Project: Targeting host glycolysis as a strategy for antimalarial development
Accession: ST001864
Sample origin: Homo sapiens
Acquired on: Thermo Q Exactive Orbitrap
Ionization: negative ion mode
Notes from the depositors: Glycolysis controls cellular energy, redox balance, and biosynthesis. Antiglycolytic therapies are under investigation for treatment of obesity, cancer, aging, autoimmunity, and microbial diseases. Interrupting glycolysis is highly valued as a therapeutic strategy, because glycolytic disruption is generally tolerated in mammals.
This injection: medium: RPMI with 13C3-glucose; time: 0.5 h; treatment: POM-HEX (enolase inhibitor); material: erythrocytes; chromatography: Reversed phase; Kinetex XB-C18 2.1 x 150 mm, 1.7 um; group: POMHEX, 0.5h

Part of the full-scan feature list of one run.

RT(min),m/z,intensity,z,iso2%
1.27,218.033,8.4e4,-,-
1.27,298.931,7.4e4,-,-
1.27,200.972,7.1e4,-,-
1.27,240.992,6.5e4,-,-
1.27,322.000,6.3e4,-,-
1.27,462.917,6.0e4,-,-
1.27,494.903,5.9e4,-,-
1.27,478.929,5.5e4,-,-
1.27,362.982,5.2e4,-,-
1.27,322.995,5.0e4,-,-
1.27,597.052,4.7e4,-,-
1.27,454.885,4.5e4,-,-
1.27,120.055,4.0e4,-,-
1.27,246.074,3.9e4,-,-
1.27,174.107,3.4e4,-,-
1.28,141.015,2.1e7,1,1
1.28,156.990,8.9e6,1,7
1.28,223.019,9.6e5,-,-
1.28,238.993,7.4e5,-,-
1.28,418.974,3.2e5,-,-
1.28,403.000,2.3e5,-,-
1.28,434.947,2.1e5,-,-
1.28,145.097,1.8e5,-,-
1.28,500.977,1.1e5,-,-
1.28,532.924,5.5e4,-,-
1.28,373.010,5.4e4,-,-
1.28,473.306,5.3e4,-,-
1.28,426.877,5.1e4,-,-
1.28,398.885,4.7e4,-,-
1.28,282.976,4.5e4,-,-
1.28,598.954,4.3e4,-,-
1.28,127.995,4.0e4,-,-
1.28,531.022,3.9e4,-,-
1.28,227.101,3.7e4,-,-
1.28,260.975,3.2e4,-,-
1.29,178.972,2.9e5,-,-
1.29,106.039,2.1e5,-,-
1.29,314.905,9.8e4,-,-
1.29,259.073,8.2e4,-,-
1.29,502.935,5.0e4,-,-
1.29,232.920,4.6e4,-,-
1.29,368.893,4.2e4,-,-
1.29,352.919,3.4e4,-,-
1.30,194.946,1.4e5,-,-
1.31,290.861,5.0e4,-,-
1.31,254.942,3.4e4,-,-
1.31,356.961,3.3e4,-,-
1.31,134.924,2.5e4,-,-
1.32,258.984,7.2e4,-,-
1.32,202.029,5.1e4,-,-
1.32,274.958,3.0e4,-,-
1.32,164.961,3.0e4,-,-
1.33,89.023,1.9e6,-,-
1.33,176.980,3.7e5,1,48
1.33,152.935,1.0e5,-,-
1.33,154.932,9.1e4,-,-
1.33,162.964,7.0e4,-,-
1.33,152.917,5.1e4,-,-
1.33,74.960,4.7e4,-,-
1.33,211.929,4.3e4,-,-
1.33,161.010,3.2e4,-,-
1.33,182.833,2.4e4,-,-
1.35,136.943,8.5e4,-,-
1.35,138.940,2.9e4,-,-
1.36,60.018,9.8e4,-,-
1.36,147.029,2.6e4,-,-
1.36,141.061,2.4e4,-,-
1.37,275.047,4.8e4,-,-
1.38,320.997,8.0e5,1,6
1.38,336.971,5.9e5,1,14
1.38,418.974,4.7e5,1,14
1.38,305.023,4.5e5,-,-
1.38,403.000,3.3e5,-,-
1.38,434.947,2.8e5,-,-
1.38,254.967,2.6e5,-,-
1.38,352.945,2.5e5,-,-
1.38,516.950,1.8e5,-,-
1.38,500.977,1.7e5,-,-
1.38,387.026,1.3e5,-,-
1.38,181.008,1.1e5,-,-
1.38,85.039,1.0e5,-,-
1.38,485.003,9.7e4,-,-
1.38,478.982,9.6e4,-,-
1.38,532.924,9.0e4,-,-
1.38,365.031,8.3e4,-,-
1.38,255.107,7.8e4,-,-
1.38,598.954,7.8e4,-,-
1.38,614.927,7.2e4,-,-
1.38,360.989,6.3e4,-,-
1.38,141.023,5.5e4,-,-
1.38,229.059,5.5e4,-,-
1.38,354.942,5.2e4,-,-
1.38,436.945,5.2e4,-,-
1.38,263.012,4.5e4,-,-
1.38,127.995,4.3e4,-,-
1.38,597.051,3.7e4,-,-
1.38,276.949,3.1e4,-,-
1.38,260.975,3.0e4,-,-
1.38,280.043,2.9e4,-,-
1.38,351.016,2.5e4,-,-
